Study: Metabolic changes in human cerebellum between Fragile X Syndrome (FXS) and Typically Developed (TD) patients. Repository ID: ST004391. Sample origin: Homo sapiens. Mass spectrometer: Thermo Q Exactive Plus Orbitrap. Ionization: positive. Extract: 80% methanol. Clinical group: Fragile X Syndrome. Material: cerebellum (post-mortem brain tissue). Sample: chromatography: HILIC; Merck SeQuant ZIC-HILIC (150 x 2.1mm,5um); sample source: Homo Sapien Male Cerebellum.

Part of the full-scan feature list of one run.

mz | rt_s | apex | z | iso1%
759.222 | 587 | 3.1e4 | - | -
117.139 | 587 | 2.6e4 | - | -
171.117 | 587 | 2.6e4 | - | -
143.082 | 587 | 2.6e4 | - | -
320.021 | 588 | 4.9e4 | - | -
280.990 | 588 | 4.3e4 | - | -
314.939 | 588 | 4.2e4 | - | -
251.054 | 588 | 3.9e4 | - | -
334.967 | 588 | 3.2e4 | - | -
125.108 | 588 | 2.8e4 | - | -
199.011 | 588 | 2.5e4 | - | -
129.139 | 588 | 2.4e4 | - | -
137.025 | 588 | 2.4e4 | - | -
278.994 | 590 | 6.9e4 | - | -
212.105 | 590 | 5.5e4 | - | -
219.027 | 590 | 4.8e4 | - | -
232.170 | 590 | 3.9e4 | - | -
172.146 | 590 | 3.8e4 | - | -
183.149 | 590 | 2.8e4 | - | -
97.040 | 590 | 2.8e4 | - | -
309.041 | 590 | 2.7e4 | - | -
322.016 | 590 | 2.6e4 | - | -
124.076 | 590 | 2.3e4 | - | -
418.379 | 590 | 2.2e4 | - | -
164.107 | 590 | 2.0e4 | - | -
209.069 | 590 | 2.0e4 | - | -
214.971 | 591 | 6.9e4 | - | -
260.197 | 591 | 5.8e4 | - | -
178.993 | 591 | 4.9e4 | - | -
152.071 | 591 | 3.5e4 | - | -
158.992 | 591 | 3.2e4 | - | -
182.009 | 591 | 3.1e4 | - | -
143.118 | 591 | 2.3e4 | - | -
227.164 | 591 | 2.2e4 | - | -
308.279 | 591 | 2.1e4 | - | -
219.174 | 593 | 2.7e4 | - | -
183.186 | 593 | 1.9e4 | - | -
127.123 | 594 | 8.7e4 | - | -
104.092 | 594 | 3.6e4 | - | -
168.123 | 594 | 3.3e4 | - | -
221.074 | 594 | 3.3e4 | - | -
399.250 | 594 | 3.2e4 | - | -
156.158 | 594 | 2.7e4 | - | -
214.981 | 594 | 2.5e4 | - | -
154.123 | 594 | 2.1e4 | - | -
114.105 | 594 | 2.1e4 | - | -
134.081 | 595 | 4.4e4 | - | -
358.233 | 595 | 3.9e4 | - | -
447.067 | 595 | 3.2e4 | - | -
536.165 | 595 | 2.9e4 | - | -
285.181 | 595 | 2.4e4 | - | -
138.091 | 595 | 2.3e4 | - | -
294.227 | 595 | 2.1e4 | - | -
230.248 | 595 | 1.9e4 | - | -
199.170 | 595 | 1.9e4 | - | -
124.087 | 597 | 4.9e4 | - | -
176.092 | 597 | 2.7e4 | - | -
117.066 | 597 | 2.6e4 | - | -
153.102 | 597 | 2.0e4 | - | -
171.100 | 598 | 2.9e4 | - | -
114.055 | 598 | 2.7e4 | - | -
184.170 | 598 | 2.5e4 | - | -
258.911 | 598 | 2.3e4 | - | -
262.907 | 598 | 2.1e4 | - | -
256.263 | 598 | 2.0e4 | - | -
297.242 | 600 | 3.8e4 | - | -
753.518 | 600 | 3.4e4 | - | -
88.079 | 600 | 3.2e4 | - | -
213.149 | 600 | 2.3e4 | - | -
136.912 | 600 | 2.1e4 | - | -
198.185 | 601 | 2.7e4 | - | -
226.994 | 601 | 2.7e4 | - | -
164.092 | 601 | 2.6e4 | - | -
83.050 | 601 | 2.4e4 | - | -
164.930 | 603 | 7.3e4 | - | -
87.056 | 603 | 3.2e4 | - | -
229.236 | 603 | 3.0e4 | - | -
150.091 | 603 | 2.9e4 | - | -
562.155 | 603 | 2.5e4 | - | -
187.097 | 603 | 2.2e4 | - | -
238.936 | 603 | 2.1e4 | - | -
205.155 | 603 | 2.1e4 | - | -
256.175 | 603 | 1.8e4 | - | -
124.041 | 604 | 4.4e4 | - | -
124.087 | 604 | 4.2e4 | - | -
182.191 | 604 | 2.1e4 | - | -
124.059 | 604 | 2.1e4 | - | -
336.882 | 604 | 2.0e4 | - | -
272.222 | 604 | 1.7e4 | - | -
611.184 | 604 | 1.7e4 | - | -
212.087 | 606 | 5.7e4 | - | -
203.007 | 606 | 3.5e4 | - | -
164.136 | 606 | 2.8e4 | - | -
122.077 | 606 | 2.4e4 | - | -
126.092 | 606 | 2.4e4 | - | -
125.082 | 606 | 2.3e4 | - | -
262.970 | 606 | 2.1e4 | - | -
237.955 | 607 | 7.8e4 | - | -
82.014 | 607 | 3.2e4 | - | -
200.201 | 607 | 3.2e4 | - | -
133.097 | 607 | 3.0e4 | - | -
182.165 | 607 | 2.8e4 | - | -
200.863 | 607 | 2.7e4 | - | -
166.123 | 607 | 2.3e4 | - | -
107.967 | 607 | 1.8e4 | - | -
258.939 | 609 | 6.2e4 | - | -
216.878 | 609 | 3.5e4 | - | -
157.984 | 609 | 1.7e4 | - | -
238.952 | 610 | 6.9e4 | - | -
304.175 | 610 | 3.2e4 | - | -
190.050 | 610 | 2.3e4 | - | -
122.007 | 610 | 2.3e4 | - | -
285.200 | 610 | 1.9e4 | - | -
141.066 | 610 | 1.6e4 | - | -
182.118 | 612 | 3.1e4 | - | -
291.130 | 612 | 3.1e4 | - | -
74.101 | 612 | 2.7e4 | - | -
240.988 | 612 | 2.5e4 | - | -
211.169 | 612 | 2.4e4 | - | -
164.107 | 612 | 2.4e4 | - | -
166.065 | 612 | 2.2e4 | - | -
144.066 | 612 | 2.0e4 | - | -
180.904 | 613 | 4.2e4 | - | -
208.133 | 613 | 2.6e4 | - | -
174.007 | 613 | 2.2e4 | - | -
107.050 | 613 | 2.2e4 | - | -
258.206 | 613 | 1.8e4 | - | -
116.976 | 613 | 1.8e4 | - | -
119.957 | 614 | 3.7e4 | - | -
181.122 | 614 | 2.8e4 | - | -
152.107 | 614 | 2.8e4 | - | -
226.180 | 614 | 2.5e4 | - | -
386.047 | 614 | 2.3e4 | - | -
239.106 | 614 | 2.2e4 | - | -
120.066 | 614 | 2.2e4 | - | -
98.985 | 614 | 2.2e4 | - | -
258.279 | 616 | 3.1e4 | - | -
183.102 | 616 | 2.8e4 | - | -
444.332 | 616 | 2.6e4 | - | -
139.087 | 616 | 2.5e4 | - | -
134.081 | 617 | 4.7e4 | - | -
212.165 | 617 | 2.9e4 | - | -
89.073 | 617 | 2.6e4 | - | -
143.082 | 617 | 2.3e4 | - | -
139.942 | 617 | 2.2e4 | - | -
212.957 | 619 | 3.0e4 | - | -
160.116 | 619 | 2.6e4 | - | -
155.997 | 619 | 2.6e4 | - | -
171.100 | 619 | 2.4e4 | - | -
140.996 | 619 | 1.8e4 | - | -
88.079 | 620 | 4.1e4 | - | -
166.086 | 620 | 2.7e4 | - | -
206.139 | 622 | 5.1e4 | - | -
74.100 | 622 | 4.6e4 | - | -
222.149 | 622 | 2.2e4 | - | -
170.129 | 622 | 1.9e4 | - | -
485.010 | 623 | 7.0e4 | - | -
427.095 | 623 | 5.1e4 | - | -
532.439 | 623 | 2.2e4 | - | -
287.087 | 625 | 4.3e4 | - | -
134.118 | 625 | 2.5e4 | - | -
124.059 | 625 | 2.5e4 | - | -
83.050 | 625 | 2.5e4 | - | -
175.144 | 625 | 2.1e4 | - | -
93.041 | 625 | 2.0e4 | - | -
184.133 | 625 | 1.9e4 | - | -
349.062 | 626 | 6.4e4 | - | -
256.263 | 626 | 2.5e4 | - | -
343.054 | 628 | 9.1e4 | - | -
84.045 | 628 | 5.2e4 | - | -
134.081 | 628 | 3.9e4 | - | -
766.544 | 628 | 3.1e4 | - | -
365.035 | 628 | 2.9e4 | - | -
342.139 | 628 | 2.6e4 | - | -
212.082 | 628 | 2.5e4 | - | -
102.055 | 628 | 2.2e4 | - | -
285.200 | 628 | 2.1e4 | - | -
361.017 | 629 | 6.6e4 | - | -
212.106 | 629 | 5.9e4 | - | -
181.122 | 629 | 2.4e4 | - | -
230.175 | 629 | 2.1e4 | - | -
166.123 | 629 | 1.9e4 | - | -
830.506 | 631 | 4.4e4 | - | -
215.094 | 631 | 3.6e4 | - | -
143.082 | 631 | 2.5e4 | - | -
182.118 | 631 | 2.2e4 | - | -
139.075 | 631 | 2.0e4 | - | -
125.082 | 631 | 1.9e4 | - | -
711.935 | 632 | 7.6e4 | - | -
184.181 | 632 | 3.0e4 | - | -
260.934 | 632 | 2.7e4 | - | -
418.380 | 632 | 2.2e4 | - | -
766.622 | 634 | 4.0e4 | - | -
309.041 | 634 | 2.7e4 | - | -
200.128 | 634 | 2.7e4 | - | -
533.387 | 635 | 4.1e4 | - | -
830.840 | 635 | 3.8e4 | - | -
182.165 | 635 | 2.7e4 | - | -
142.098 | 635 | 2.1e4 | - | -
226.180 | 635 | 1.8e4 | - | -
242.642 | 636 | 4.0e4 | - | -
228.123 | 636 | 2.6e4 | - | -
136.112 | 636 | 2.5e4 | - | -
712.078 | 638 | 8.2e4 | - | -
830.589 | 638 | 4.9e4 | - | -
180.903 | 638 | 3.6e4 | - | -
767.007 | 638 | 3.4e4 | - | -
307.150 | 638 | 2.9e4 | - | -
262.092 | 639 | 6.9e4 | - | -
830.339 | 639 | 3.6e4 | - | -
155.920 | 639 | 2.0e4 | - | -
766.775 | 641 | 9.6e4 | - | -
766.930 | 641 | 4.8e4 | - | -
261.037 | 641 | 3.9e4 | - | -
134.081 | 641 | 3.9e4 | - | -
120.102 | 641 | 3.1e4 | - | -
164.136 | 641 | 2.7e4 | - | -
209.154 | 641 | 2.2e4 | - | -
137.025 | 641 | 2.2e4 | - | -
258.206 | 641 | 2.0e4 | - | -
271.227 | 641 | 1.9e4 | - | -
115.095 | 641 | 1.9e4 | - | -
91.095 | 642 | 3.1e4 | - | -
200.863 | 642 | 2.2e4 | - | -
174.149 | 642 | 1.7e4 | - | -
712.007 | 645 | 8.2e4 | - | -
195.138 | 645 | 2.5e4 | - | -
180.138 | 645 | 2.4e4 | - | -
221.928 | 645 | 2.4e4 | - | -
684.202 | 645 | 2.4e4 | - | -
171.143 | 645 | 2.3e4 | - | -
114.055 | 645 | 2.2e4 | - | -
532.439 | 645 | 2.1e4 | - | -
149.096 | 645 | 2.0e4 | - | -
664.673 | 647 | 3.3e4 | - | -
294.206 | 647 | 2.4e4 | - | -
182.009 | 647 | 2.4e4 | - | -
164.107 | 647 | 2.1e4 | - | -
134.081 | 648 | 4.5e4 | - | -
202.144 | 648 | 2.3e4 | - | -
336.882 | 648 | 2.1e4 | - | -
97.065 | 648 | 2.1e4 | - | -
139.941 | 648 | 1.8e4 | - | -
132.077 | 650 | 8.0e4 | - | -
126.091 | 650 | 3.3e4 | - | -
212.957 | 650 | 1.9e4 | - | -
230.139 | 650 | 1.8e4 | - | -
210.197 | 651 | 1.9e4 | - | -
154.123 | 651 | 1.7e4 | - | -
712.365 | 653 | 4.6e4 | - | -
444.332 | 653 | 3.1e4 | - | -
164.092 | 653 | 2.7e4 | - | -
155.107 | 653 | 2.7e4 | - | -
213.148 | 653 | 2.1e4 | - | -
254.898 | 653 | 2.1e4 | - | -
219.027 | 653 | 2.0e4 | - | -
766.852 | 654 | 5.7e4 | - | -
671.074 | 654 | 2.9e4 | - | -
152.107 | 654 | 2.6e4 | - | -
107.049 | 654 | 1.8e4 | - | -
135.117 | 655 | 7.8e4 | - | -
669.078 | 655 | 7.1e4 | - | -
712.220 | 655 | 6.3e4 | - | -
830.422 | 655 | 4.6e4 | - | -
164.128 | 655 | 4.6e4 | - | -
767.006 | 655 | 3.3e4 | - | -
141.051 | 655 | 2.9e4 | - | -
122.006 | 655 | 2.7e4 | - | -
138.091 | 655 | 2.5e4 | - | -
87.056 | 655 | 2.5e4 | - | -
174.007 | 655 | 2.2e4 | - | -
247.897 | 655 | 2.2e4 | - | -
131.082 | 655 | 1.9e4 | - | -
712.150 | 657 | 6.5e4 | - | -
152.071 | 657 | 2.2e4 | - | -
613.158 | 658 | 3.1e4 | - | -
124.076 | 658 | 2.6e4 | - | -
87.045 | 658 | 1.9e4 | - | -
158.983 | 658 | 1.6e4 | - | -
140.996 | 660 | 2.3e4 | - | -
98.985 | 660 | 2.1e4 | - | -
212.084 | 661 | 6.0e4 | - | -
164.921 | 661 | 5.5e4 | - | -
166.014 | 661 | 3.3e4 | - | -
285.200 | 661 | 2.5e4 | - | -
155.047 | 661 | 2.5e4 | - | -
160.116 | 661 | 2.3e4 | - | -
126.078 | 661 | 2.3e4 | - | -
122.077 | 661 | 2.3e4 | - | -
759.221 | 661 | 2.1e4 | - | -
234.929 | 661 | 2.1e4 | - | -
536.165 | 661 | 2.0e4 | - | -
137.025 | 661 | 1.9e4 | - | -
709.933 | 663 | 4.3e4 | - | -
172.112 | 663 | 3.1e4 | - | -
208.133 | 663 | 2.5e4 | - | -
182.009 | 663 | 2.3e4 | - | -
202.144 | 663 | 2.3e4 | - | -
203.971 | 663 | 2.2e4 | - | -
142.939 | 664 | 7.8e4 | - | -
258.929 | 664 | 4.4e4 | - | -
153.147 | 664 | 3.0e4 | - | -
132.089 | 664 | 2.4e4 | - | -
211.169 | 664 | 2.1e4 | - | -
276.203 | 664 | 1.5e4 | - | -
236.947 | 666 | 5.4e4 | - | -
277.974 | 666 | 4.9e4 | - | -
180.894 | 666 | 3.7e4 | - | -
279.969 | 666 | 2.3e4 | - | -
239.106 | 666 | 2.3e4 | - | -
189.090 | 666 | 2.2e4 | - | -
114.105 | 666 | 2.1e4 | - | -
290.269 | 666 | 2.1e4 | - | -
444.031 | 667 | 3.9e4 | - | -
123.080 | 667 | 2.5e4 | - | -
150.091 | 669 | 2.8e4 | - | -
418.379 | 669 | 2.3e4 | - | -
129.066 | 669 | 2.1e4 | - | -
294.206 | 669 | 2.1e4 | - | -
149.096 | 669 | 2.1e4 | - | -
75.103 | 669 | 2.0e4 | - | -
139.942 | 669 | 1.9e4 | - | -
188.107 | 669 | 1.9e4 | - | -
131.082 | 669 | 1.8e4 | - | -
126.091 | 670 | 2.3e4 | - | -
143.118 | 670 | 2.3e4 | - | -
147.065 | 670 | 2.3e4 | - | -
308.007 | 670 | 1.9e4 | - | -
134.118 | 672 | 2.2e4 | - | -
158.165 | 672 | 2.0e4 | - | -
249.892 | 672 | 1.8e4 | - | -
115.095 | 672 | 1.8e4 | - | -
248.931 | 673 | 6.4e4 | - | -
532.439 | 673 | 2.6e4 | - | -
166.064 | 673 | 2.1e4 | - | -
155.997 | 673 | 2.0e4 | - | -
120.066 | 673 | 2.0e4 | - | -
256.263 | 673 | 1.9e4 | - | -
255.232 | 673 | 1.9e4 | - | -
230.911 | 673 | 1.8e4 | - | -
134.081 | 675 | 3.9e4 | - | -
709.790 | 675 | 3.3e4 | - | -
709.515 | 675 | 2.5e4 | - | -
105.045 | 675 | 2.5e4 | - | -
284.295 | 675 | 2.1e4 | - | -
137.025 | 676 | 2.4e4 | - | -
199.133 | 676 | 2.0e4 | - | -
189.160 | 677 | 5.9e4 | - | -
216.878 | 677 | 3.2e4 | - | -
119.957 | 677 | 2.7e4 | - | -
143.082 | 677 | 2.5e4 | - | -
164.092 | 677 | 1.8e4 | - | -
183.102 | 679 | 3.0e4 | - | -
83.050 | 680 | 2.5e4 | - | -
238.936 | 680 | 2.0e4 | - | -
211.169 | 680 | 1.9e4 | - | -
134.081 | 682 | 5.0e4 | - | -
156.918 | 682 | 2.3e4 | - | -
247.897 | 682 | 2.2e4 | - | -
107.049 | 682 | 1.8e4 | - | -
157.984 | 682 | 1.7e4 | - | -
124.041 | 683 | 4.8e4 | - | -
767.083 | 683 | 2.9e4 | - | -
126.103 | 683 | 2.7e4 | - | -
152.071 | 683 | 2.6e4 | - | -
258.279 | 683 | 2.6e4 | - | -
139.087 | 683 | 2.6e4 | - | -
87.045 | 683 | 2.3e4 | - | -
213.148 | 683 | 2.3e4 | - | -
766.621 | 686 | 5.0e4 | - | -
212.084 | 688 | 5.1e4 | - | -
258.911 | 688 | 2.5e4 | - | -
134.081 | 689 | 3.8e4 | - | -
164.107 | 689 | 2.9e4 | - | -
152.107 | 689 | 2.8e4 | - | -
142.098 | 689 | 2.0e4 | - | -
987.408 | 691 | 4.0e4 | - | -
212.164 | 691 | 3.3e4 | - | -
136.112 | 691 | 2.6e4 | - | -
155.920 | 691 | 2.5e4 | - | -
120.102 | 691 | 2.1e4 | - | -
987.820 | 692 | 8.3e4 | - | -
989.054 | 692 | 6.2e4 | 1 | 45
212.105 | 692 | 4.4e4 | - | -
989.172 | 692 | 3.8e4 | - | -
100.040 | 692 | 2.5e4 | - | -
136.087 | 692 | 2.5e4 | - | -
184.181 | 692 | 2.5e4 | - | -
258.170 | 692 | 2.4e4 | - | -
119.090 | 692 | 2.4e4 | - | -
333.169 | 692 | 2.3e4 | - | -
180.138 | 692 | 2.2e4 | - | -
182.165 | 692 | 1.8e4 | - | -
934.107 | 693 | 5.9e4 | - | -
884.525 | 693 | 4.7e4 | - | -
987.640 | 693 | 4.0e4 | - | -
176.092 | 693 | 3.2e4 | - | -
200.128 | 693 | 2.2e4 | - | -
988.997 | 695 | 8.6e4 | - | -
987.582 | 695 | 4.6e4 | - | -
